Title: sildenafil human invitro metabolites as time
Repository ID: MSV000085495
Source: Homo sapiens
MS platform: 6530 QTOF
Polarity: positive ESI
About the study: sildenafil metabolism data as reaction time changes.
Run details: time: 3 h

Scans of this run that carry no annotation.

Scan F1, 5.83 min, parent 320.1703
100.0444 12
102.9433 3
103.0513 6
110.0711 5
120.9555 10
127.0705 8
150.9029 5
156.8882 9
160.8596 8
163.1038 6
166.9722 11
170.9360 11
182.9063 6
183.0389 32
184.8975 33
198.9276 16
201.9182 9
202.9119 100
203.0894 3
220.9115 14
229.1066 6
256.8322 5

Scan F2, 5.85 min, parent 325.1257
108.8581 4
115.0476 4
118.9461 15
136.9339 12
149.0961 22
163.9660 7
169.8965 3
178.8961 12
184.9061 3
202.9076 100
203.0829 39
204.9223 9
209.8633 17
220.9173 36
222.9171 3
226.8755 7
262.8651 10
263.0469 3
263.1228 5
264.9351 4

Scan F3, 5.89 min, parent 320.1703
107.0539 9
116.0336 8
122.9510 9
125.0515 5
125.1017 9
136.9268 5
138.9642 3
144.8934 4
160.9048 11
176.8649 6
182.9094 5
184.9001 16
198.9302 6
200.9292 40
202.9075 100
212.8740 5
218.9621 4
220.9187 35
220.9727 4
240.8187 7
244.8698 19
244.9311 3

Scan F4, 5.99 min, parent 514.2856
100.0432 52
101.0366 7
101.0762 9
129.1018 100
156.1163 17
192.0217 20
200.1086 14
207.1054 4
251.1156 4
292.0094 4
315.0757 9
329.8412 18
334.8117 20
349.7853 4
352.2572 47
352.3279 7
361.7478 15
406.8161 6
421.7225 5
427.3393 5
450.7940 5
478.7321 26

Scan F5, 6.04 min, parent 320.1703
102.9421 16
103.9406 35
112.8985 11
124.9882 22
133.0797 13
134.8982 26
136.9301 22
140.9656 13
158.8998 31
159.8926 47
161.9046 13
182.9172 22
184.8968 15
188.9033 21
200.8889 19
200.9181 23
201.9163 21
202.9111 100
214.8607 19
217.8793 17
220.9166 65
256.8256 40

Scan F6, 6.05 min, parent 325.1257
118.9178 7
120.9472 36
122.9396 10
122.9659 11
127.0490 3
128.8739 6
133.9062 40
136.9273 23
152.9326 8
160.9029 21
184.8905 6
186.9098 24
191.0886 30
192.8887 7
198.9218 26
202.9088 100
203.0229 6
203.1046 5
204.9157 8
220.9144 45
226.8404 5
244.8763 26

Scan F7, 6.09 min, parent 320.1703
122.8958 11
134.8959 24
140.9491 12
144.9138 16
149.0180 6
154.0899 4
164.8265 10
165.0724 10
178.0770 9
184.9004 30
190.8437 10
197.8631 8
198.8818 12
200.9280 11
202.9094 100
214.8570 11
220.9174 16
232.8668 6
250.8094 5
256.8216 21
262.8474 14
276.8215 16

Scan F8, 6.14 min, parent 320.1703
100.0444 21
106.9506 18
118.9172 6
125.0598 8
142.0842 5
151.8977 13
156.8914 5
159.8925 10
160.9097 5
162.9368 4
169.0825 10
178.8708 12
184.8997 20
186.9110 9
197.8548 9
201.9193 20
202.9123 100
203.2104 4
215.8633 10
220.8241 4
220.9146 12
220.9439 6

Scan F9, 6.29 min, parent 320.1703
100.0206 6
100.0457 35
103.9602 17
104.9446 6
125.0582 20
130.0488 5
140.9588 7
153.9026 5
159.8913 6
168.8483 7
168.9156 24
176.9415 17
182.9136 5
184.8896 12
190.8457 5
197.8602 8
200.9157 7
202.9082 100
210.7923 7
214.8289 7
220.9162 5
256.8277 6

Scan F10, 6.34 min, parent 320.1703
120.9534 5
120.9921 6
122.9438 5
134.8916 6
155.8803 21
155.9204 7
156.9840 4
157.0106 5
165.1936 4
176.0484 5
177.8687 5
184.8983 7
197.8460 9
202.9093 100
203.9073 6
204.8187 22
220.9222 15
221.1411 5
221.8565 50
221.9022 6
256.8188 7
274.8521 6

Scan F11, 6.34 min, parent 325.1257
103.0571 8
105.0383 12
120.0824 12
138.8637 7
140.9485 8
158.9100 4
164.9709 12
166.0754 50
192.8843 7
197.1125 17
197.1410 11
198.8668 21
202.9108 34
213.9577 5
214.8509 23
220.9165 100
220.9846 12
222.8994 7
232.8627 31
246.8684 39
259.8812 11
280.8345 12

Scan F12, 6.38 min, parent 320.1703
103.9442 15
117.0566 7
122.9647 3
140.9161 7
144.9316 24
153.9063 6
160.9052 4
182.9130 6
184.8866 38
200.1770 4
200.9556 3
202.9075 100
202.9975 6
204.0433 4
214.8642 9
215.8678 6
220.9196 5
237.0569 4
239.0957 15
244.8698 8
274.0551 4
287.0130 12

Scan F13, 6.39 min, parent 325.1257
107.9769 18
131.9481 8
142.9176 35
142.9801 4
165.0295 12
165.9169 25
168.0869 13
179.9587 5
184.8968 58
187.1713 6
187.8831 8
189.8987 36
192.8974 37
202.9086 100
214.8569 46
220.9114 8
227.8789 6
232.8825 15
262.8728 5
264.8971 14
298.9863 6
317.1838 5

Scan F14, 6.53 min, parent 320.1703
125.0604 8
125.0939 4
134.9209 7
136.9253 15
150.0595 4
156.0246 4
159.8986 47
168.0263 4
178.8842 5
179.1969 7
182.9104 18
183.9223 3
184.8853 8
192.0584 4
197.8498 8
197.9247 19
198.8910 4
202.9089 100
204.9362 8
226.8982 6
232.8247 17
242.8892 6

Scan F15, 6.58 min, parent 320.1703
107.0257 21
125.8441 5
134.8963 9
135.1019 6
153.0764 7
154.8828 47
155.0299 4
162.9073 4
171.0634 58
171.2198 4
184.8942 20
198.9706 17
202.9061 100
202.9945 5
203.0736 5
208.8699 5
220.9098 27
222.9091 30
232.8458 6
237.7897 4
245.8098 4
256.8292 18

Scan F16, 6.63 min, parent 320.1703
103.0544 36
116.9899 26
125.0576 52
134.8998 11
136.9257 23
139.0717 14
139.0908 10
140.9469 47
159.8993 13
167.0731 28
182.9006 20
184.9000 91
200.9240 24
202.9100 100
203.1295 10
204.9235 18
215.8686 18
219.0642 64
220.9192 24
220.9661 9
244.8886 14
262.8943 27

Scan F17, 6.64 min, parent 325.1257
117.1133 4
118.9189 7
128.8834 10
143.0731 18
146.9622 4
152.8990 4
159.1133 12
160.0818 30
172.1949 3
176.9279 16
182.9651 3
192.8738 12
195.1721 3
201.8657 12
202.9072 100
206.8830 3
209.8557 27
220.9234 59
220.9891 5
232.8711 13
259.8536 4

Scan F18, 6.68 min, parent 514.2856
100.0440 100
101.0438 19
117.0606 9
118.0833 32
118.1110 9
119.0628 15
120.8410 7
127.8413 8
133.0636 28
155.9595 6
165.0663 7
187.0921 8
329.8382 34
334.8308 19
339.3960 8
377.4310 18
409.7289 8
423.8205 26
430.1938 8
430.7947 12
460.3059 45
510.1558 6

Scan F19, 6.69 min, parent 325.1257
119.0536 8
120.9493 7
136.9269 9
149.9120 5
154.0540 14
154.8876 7
159.0962 8
162.9041 9
176.8861 28
184.8914 26
187.8636 10
196.0127 8
202.9100 81
204.9494 9
206.8672 11
214.1806 6
214.8617 6
220.9183 17
268.9148 100
269.0056 7
269.1157 10
280.8972 10

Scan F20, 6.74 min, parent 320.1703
100.0443 31
112.8964 4
122.9549 4
123.0087 13
145.0066 14
145.0435 4
169.0318 2
180.9024 13
184.9009 12
187.9042 14
197.8508 15
200.9363 10
200.9751 3
202.9089 100
214.8497 7
215.1983 3
220.9187 21
240.8262 8
263.0923 3
284.7566 7
312.8036 2
314.8928 2

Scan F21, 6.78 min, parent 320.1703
101.0497 26
105.0648 8
109.0974 36
110.0633 14
140.9449 27
142.9477 46
152.9051 11
156.8915 10
160.9086 10
161.8959 22
162.1229 5
184.8951 23
186.9102 41
186.9520 5
202.9070 100
214.8490 16
215.1232 4
220.9161 63
244.8853 52
247.1005 9
247.1744 10
282.1009 16

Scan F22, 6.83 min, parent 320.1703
100.0476 13
125.0550 24
136.9378 5
140.9489 26
159.8941 7
159.9679 5
160.8892 7
182.9118 19
183.1975 3
184.8970 18
195.7983 5
195.8704 6
202.9093 100
203.0785 15
205.8212 6
212.9583 3
220.9223 14
226.7884 3
240.8885 3
244.8803 15
262.8956 11
316.3150 3

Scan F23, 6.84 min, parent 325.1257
112.0922 4
116.8904 2
128.8670 7
144.9410 4
147.8923 11
149.0014 8
160.9152 7
170.9187 18
171.8368 6
176.8764 12
184.8926 9
186.9104 13
202.9043 100
203.0244 2
203.0719 3
204.1747 2
220.9218 25
228.9213 9
232.8725 3
255.8824 2
286.3438 2

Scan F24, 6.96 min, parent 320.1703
118.9179 28
118.9538 4
125.0555 4
129.0956 4
140.9501 10
141.0469 15
142.9208 20
159.8971 28
160.9009 8
164.8962 15
171.0583 17
182.9061 25
184.8970 44
186.9052 10
202.9088 100
215.9712 27
216.0481 4
224.8101 4
228.7413 4
256.8112 15
301.8755 7
315.2752 4

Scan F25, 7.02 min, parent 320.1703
112.9006 31
134.9060 41
140.9100 49
143.0769 34
150.9043 53
152.8990 37
159.8982 60
159.9370 14
168.9046 40
182.9000 32
184.8990 44
186.9202 37
195.8683 18
198.9243 37
202.9033 100
203.9110 21
204.9087 21
206.8970 17
215.8860 16
220.9185 70
221.0228 12
264.8490 13

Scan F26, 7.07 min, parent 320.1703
100.0443 34
103.9519 17
117.0641 35
120.9249 23
120.9606 12
136.9288 16
141.9088 32
158.9008 11
172.8519 19
174.8868 12
184.8949 30
186.9073 86
188.1279 17
194.9014 20
198.8716 27
199.9322 59
200.9275 21
202.9093 100
203.9043 31
214.8568 15
236.8699 13
239.8582 13

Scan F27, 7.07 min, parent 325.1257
108.0944 2
118.8668 2
130.9578 40
131.0792 19
131.9975 3
136.8939 13
146.0179 18
146.0587 7
176.8923 4
184.8929 25
200.7780 2
202.2326 8
202.9072 100
202.9973 3
208.1530 2
220.9142 29
238.8613 4
284.1202 2
310.7657 9
315.3790 3
316.1522 3
323.0291 3

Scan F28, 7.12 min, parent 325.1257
102.0915 3
112.9617 10
134.8894 15
134.9654 4
136.8765 7
137.0478 6
141.8819 5
146.1528 3
147.8956 5
164.8668 7
167.9030 9
176.8534 10
186.9109 19
198.8786 21
198.9732 3
202.9050 100
204.9034 14
214.8670 6
220.9107 16
232.2740 5
262.8799 5
263.1823 10

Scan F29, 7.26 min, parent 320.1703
100.0494 85
103.9559 33
103.9812 12
121.9433 9
140.9184 8
140.9558 6
152.9061 27
157.1067 7
168.9002 17
184.8848 16
197.8510 54
200.9174 15
202.0689 6
202.9027 100
206.9189 11
214.8533 37
215.8705 13
216.8957 18
232.8328 54
244.8763 14
246.9000 14
250.0930 8

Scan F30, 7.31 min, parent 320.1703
101.1185 3
102.9259 22
102.9613 21
116.9197 12
120.9644 16
125.0608 45
136.9290 28
139.0490 18
144.8256 4
161.0314 4
175.0994 3
182.9013 12
202.9112 100
212.0821 4
220.9135 42
226.8652 27
227.8683 18
244.0698 4
244.8324 4
244.8725 26
244.9400 3
256.9044 5

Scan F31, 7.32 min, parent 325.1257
108.0780 21
110.0951 22
118.8864 5
120.8839 21
133.1126 10
138.9279 7
140.9521 9
154.8912 5
176.8871 8
178.0864 4
184.8983 9
189.1276 7
189.1502 4
202.9074 100
203.0037 4
203.0879 4
220.9162 36
220.9657 4
224.8477 6
232.8754 13
262.8742 20
291.8333 6

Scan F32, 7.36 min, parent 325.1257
102.9404 24
105.0724 6
107.0840 29
118.9250 6
122.9366 5
136.9161 36
151.0613 23
161.0134 14
165.8762 21
174.8784 12
174.9775 15
176.9267 9
178.9006 23
184.8996 13
185.9188 16
196.8633 9
202.9123 100
203.1479 6
214.8504 21
220.9201 10
232.8737 10
265.0143 5

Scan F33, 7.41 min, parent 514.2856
100.0470 100
100.0873 6
117.0524 18
120.0776 12
129.1127 8
131.1063 9
182.2047 16
187.0139 17
215.8880 6
220.9308 5
242.1024 18
258.1032 8
276.9041 5
296.1422 6
307.8257 9
320.8598 30
355.8112 17
355.8896 6
397.0087 6
447.7967 6
449.3257 13
471.7520 8

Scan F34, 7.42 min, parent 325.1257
100.0779 8
101.9238 4
119.0818 11
136.9113 6
140.9697 7
144.9014 6
158.8775 13
160.0102 15
173.1037 21
184.8942 100
186.9187 11
187.8695 15
187.9287 5
194.8809 22
202.8998 32
216.8819 10
220.9150 41
224.8415 28
244.8722 39
246.8744 10
249.8489 5
262.8634 8

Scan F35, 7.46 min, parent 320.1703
101.0506 54
114.9141 15
121.9966 13
125.0544 16
132.9544 55
136.9291 97
152.9023 27
152.9379 12
155.8991 33
171.0109 21
171.0369 17
173.0728 31
182.9085 25
184.9011 29
197.8614 14
198.8813 33
198.9300 66
202.9071 100
213.8688 50
214.8561 30
220.9150 44
256.8284 25

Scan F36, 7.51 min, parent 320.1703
100.0539 12
105.0678 7
119.9177 4
120.9512 29
125.0601 24
136.8994 7
136.9273 9
141.8843 7
152.8945 13
165.9118 17
184.8902 9
200.0887 16
200.1278 6
200.9123 22
202.9085 100
214.8519 5
215.8647 13
220.9192 29
224.8641 7
226.8686 10
274.8329 7
316.6830 5

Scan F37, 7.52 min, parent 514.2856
100.0439 14
112.0742 15
112.8534 3
117.0551 100
117.1319 5
118.0491 27
163.8184 3
170.0308 3
176.2144 3
202.0840 16
202.9679 5
228.2045 3
254.1637 3
271.8376 9
271.8692 7
292.8557 11
322.8124 11
337.2058 10
394.2191 3
427.4434 6
484.1478 5
511.6832 3

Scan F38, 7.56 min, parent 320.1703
118.9212 14
120.9530 5
128.9604 11
136.9319 13
148.9091 5
152.9075 5
152.9286 5
159.8943 12
172.0376 6
176.9003 13
177.8132 6
182.9065 27
184.8898 25
200.9044 5
202.9078 100
202.9801 5
203.0727 4
215.8583 10
216.8617 6
229.8634 18
256.8329 4
258.8278 11

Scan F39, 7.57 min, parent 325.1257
109.0370 6
109.0609 8
120.9565 19
128.8685 48
128.9456 5
136.9354 21
158.8725 7
168.8727 8
173.1892 7
178.9032 12
184.8905 7
190.0814 37
196.8237 21
196.8714 7
202.9071 100
206.8966 15
221.2082 7
222.9123 17
246.8767 49
246.9600 7
291.8286 4
297.0912 5

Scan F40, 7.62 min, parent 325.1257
129.0111 43
129.0787 6
134.0589 17
134.9865 29
153.0145 26
160.9139 15
163.0353 9
167.0371 9
176.8997 16
184.8941 12
194.8557 32
197.0876 16
202.9082 100
202.9744 12
214.8526 84
215.8538 27
220.9342 17
249.0813 63
256.8494 12
287.7310 6
292.8225 21
292.8947 21

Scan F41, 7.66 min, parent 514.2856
100.0483 100
129.0499 23
129.0812 12
130.1017 40
130.1298 17
142.0814 13
155.0287 50
164.0513 6
172.0685 14
193.8229 8
215.0564 6
315.1071 7
316.8575 13
329.8117 11
334.7600 18
344.7312 10
344.8487 18
355.8447 11
378.8627 6
386.8357 7
394.8101 63
492.2805 6

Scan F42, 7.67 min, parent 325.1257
102.9310 10
109.0272 29
117.0011 16
120.8789 12
120.9053 8
128.8806 8
152.8988 17
165.0810 8
169.0189 49
171.8654 8
180.9101 21
183.1441 10
186.9146 23
187.8667 21
200.9218 43
202.9076 100
215.8700 10
218.8598 23
220.8805 33
227.8652 12
232.8624 12
282.8972 14

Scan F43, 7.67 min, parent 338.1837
107.0493 33
117.0703 7
140.9396 12
152.9015 13
167.2007 4
174.8764 28
182.9013 38
190.9392 5
192.9334 4
202.9088 100
204.8317 4
204.9146 15
214.8625 44
220.9223 40
221.1876 4
250.9626 9
262.8850 8
264.8898 36
268.0667 4
268.2226 16
282.8828 15
296.9136 4

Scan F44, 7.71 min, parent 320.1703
100.0381 52
125.0525 27
133.9196 6
142.9647 3
146.9564 15
148.8403 12
150.9070 8
150.9393 4
159.8999 3
184.8928 5
184.9196 4
186.9503 17
186.9990 5
195.1800 6
198.8879 11
202.2529 5
202.9122 100
203.1055 8
206.9821 3
216.8627 6
220.9192 44
224.9774 3

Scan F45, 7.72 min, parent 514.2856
100.0441 100
120.0884 6
130.1052 7
133.0822 34
171.0569 37
184.1107 14
198.1411 10
202.0152 9
226.0911 26
234.8174 6
243.1415 19
271.1400 11
320.8046 17
329.8610 47
341.8037 7
352.8027 6
380.3635 8
388.7769 7
406.1187 6
423.3905 8
434.2079 10
439.4093 6

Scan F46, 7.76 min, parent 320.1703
100.0423 5
102.9925 16
105.0686 6
106.0007 12
109.0273 15
115.0525 9
119.0907 6
125.0568 15
128.9708 8
136.9347 12
140.9485 23
141.9164 3
152.9023 8
182.9110 4
184.8998 28
198.9335 7
200.9247 11
202.9091 100
203.1099 3
203.1664 7
220.9279 4
236.0615 4

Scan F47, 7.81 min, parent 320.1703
100.0444 58
115.0438 28
125.0634 18
131.0859 24
140.9184 22
144.9111 28
152.9049 17
155.0956 14
169.8469 14
174.0929 15
184.8932 100
186.9071 15
198.9317 38
200.8954 30
201.9182 22
202.9034 48
215.8688 17
218.9468 18
220.9147 17
220.9472 9
221.1770 9
244.8869 14

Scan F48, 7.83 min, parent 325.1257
120.9491 37
121.9781 17
136.9239 27
136.9716 8
157.9385 4
174.0138 6
176.8937 27
179.1063 5
184.8969 22
202.9073 82
215.8213 14
220.9194 100
221.0153 6
222.2382 19
224.8461 25
248.9110 22
249.0346 7
262.8629 16
262.9139 8
279.9000 4
292.2031 9
320.7042 11

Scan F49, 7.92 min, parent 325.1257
100.9119 4
119.0464 43
126.8851 10
133.0615 19
134.8909 26
142.9495 6
147.1148 51
167.0301 4
169.9246 16
187.8778 10
200.2269 4
200.8432 13
202.9049 100
216.0339 8
220.9154 43
222.1231 6
222.8618 18
248.1760 4
251.8251 16
251.9418 4
319.0306 4

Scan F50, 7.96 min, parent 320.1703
100.0471 85
108.9716 12
130.9042 15
134.8895 18
140.9536 25
145.0157 27
154.0834 12
159.8942 29
174.8876 15
184.9006 67
184.9956 8
200.9137 38
200.9852 8
202.9072 100
203.1798 14
203.9889 10
204.9228 27
215.1093 27
215.1657 19
220.9237 33
222.8534 18
274.8452 12

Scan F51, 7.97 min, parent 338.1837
114.9233 6
119.0892 21
122.9496 17
122.9738 10
184.8944 9
194.0437 19
194.8734 12
198.8860 79
202.9057 92
203.0739 8
203.2134 13
204.0082 9
214.8663 55
214.9162 6
215.8631 18
218.8770 6
220.9180 100
222.8720 5
224.1039 21
224.1504 5
232.8666 68
279.1823 5

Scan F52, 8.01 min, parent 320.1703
116.9655 30
120.9586 18
128.0561 10
134.9238 26
134.9575 9
138.0927 23
141.8785 9
154.8853 26
158.9203 21
159.8947 10
160.9035 15
168.9041 11
169.1312 10
182.9063 26
184.8959 61
202.9093 100
220.1598 19
220.9137 28
241.0226 13
244.8699 22
256.8344 29
261.9034 25

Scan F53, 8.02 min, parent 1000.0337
114.0027 5
128.1343 7
159.0387 5
209.2280 6
218.7742 6
301.0783 5
325.1143 7
332.8561 6
508.6078 14
581.8453 5
599.8376 100
672.2424 5
687.1458 23
698.6119 7
698.6915 6
772.2573 5
774.5286 9
860.0591 17
860.2473 18
878.1022 5
911.5176 5
960.2346 8

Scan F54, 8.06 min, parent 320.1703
100.0490 30
102.9451 27
105.9465 18
118.9218 23
129.0733 31
130.8878 20
130.9845 17
136.9309 26
140.9203 27
141.9119 42
160.9065 23
184.8979 35
186.9103 24
192.8551 41
192.8964 14
202.9088 100
213.8573 15
214.8463 56
220.9280 33
242.8834 28
246.8953 11
254.8309 17

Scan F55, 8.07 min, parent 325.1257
100.0429 16
117.0576 23
117.1004 11
123.0789 13
139.9556 4
140.1859 4
150.9093 8
152.9491 16
162.9064 12
168.0896 8
173.0456 9
184.9292 7
202.9100 100
203.0006 5
213.1212 5
214.8614 10
220.9030 20
222.9187 14
228.8633 26
262.8615 11
279.9106 6
283.1368 4

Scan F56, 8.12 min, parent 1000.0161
203.8477 5
262.8619 5
263.1213 4
287.1893 5
300.0069 5
361.9357 5
384.1259 24
410.4545 5
430.4802 44
460.2844 4
606.2803 28
609.5898 7
612.4478 5
630.9445 6
645.8793 6
700.8823 5
751.5349 5
855.3597 6
911.7597 5
991.1258 100
991.3392 6
991.5186 4

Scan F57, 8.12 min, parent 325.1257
102.9289 19
103.0394 4
117.0514 3
122.0773 19
125.9212 4
126.8817 18
136.9283 26
140.9106 8
162.9062 5
180.9549 25
190.8945 4
202.8399 6
202.9109 100
204.9195 32
205.8555 7
220.9122 27
232.8701 20
246.8687 19
251.9432 3
264.9830 4
285.8113 4
300.1381 4

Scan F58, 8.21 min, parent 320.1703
100.0483 9
101.0818 10
112.0815 19
120.9585 14
125.0607 31
134.8939 7
140.9514 49
155.0595 61
159.9009 25
159.9283 9
182.9087 7
184.8936 54
186.9095 64
189.1362 17
201.9190 48
202.9155 91
207.0148 7
220.9117 70
221.0007 7
230.8834 100
284.3239 8
301.3168 7

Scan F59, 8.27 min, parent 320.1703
100.0462 46
113.0671 14
118.9217 25
122.9330 25
125.0560 17
126.0606 12
134.8908 16
140.9657 12
149.9036 13
152.8944 30
160.9091 41
165.0672 13
178.8992 50
197.8502 19
198.8851 21
200.9288 17
202.9080 100
218.9079 30
220.9137 90
228.9063 33
279.7467 12
293.0392 31

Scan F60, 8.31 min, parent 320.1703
100.0093 9
100.0448 31
101.1358 7
109.0287 39
109.0734 7
113.9694 21
126.0548 27
126.0888 8
140.9136 11
161.8948 27
182.9140 28
183.9116 16
186.1225 20
186.8590 9
188.9063 21
198.8763 18
198.9354 7
200.9230 41
202.9073 100
207.8170 30
220.9171 14
233.8667 11

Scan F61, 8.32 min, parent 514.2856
100.0473 100
110.0654 14
117.0699 4
121.9890 5
129.1014 27
129.1583 6
141.0990 29
161.0779 21
270.9226 3
289.8264 15
294.1875 5
303.7727 11
305.1148 3
312.8456 11
315.0333 11
371.2741 3
381.7565 24
480.9916 4

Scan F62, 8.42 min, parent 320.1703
100.0457 39
103.0124 20
118.9169 10
119.1605 17
122.9496 42
125.9803 11
134.8920 22
140.0682 18
140.9462 7
141.0376 7
141.8857 33
159.8950 18
170.0020 10
182.9041 37
184.8913 20
186.9198 10
195.1126 8
202.9071 100
206.8266 20
212.9917 8
220.8399 11
242.8331 20

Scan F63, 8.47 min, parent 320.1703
100.9581 13
105.0317 49
105.0708 31
116.8680 13
120.9855 16
125.0618 66
131.0243 38
140.9476 19
143.8859 24
159.0296 56
159.0944 6
184.8993 100
185.0618 8
190.0941 36
194.8756 25
202.9093 99
203.0125 7
220.9121 38
227.9495 9
240.8484 45
256.8256 36
300.8401 6
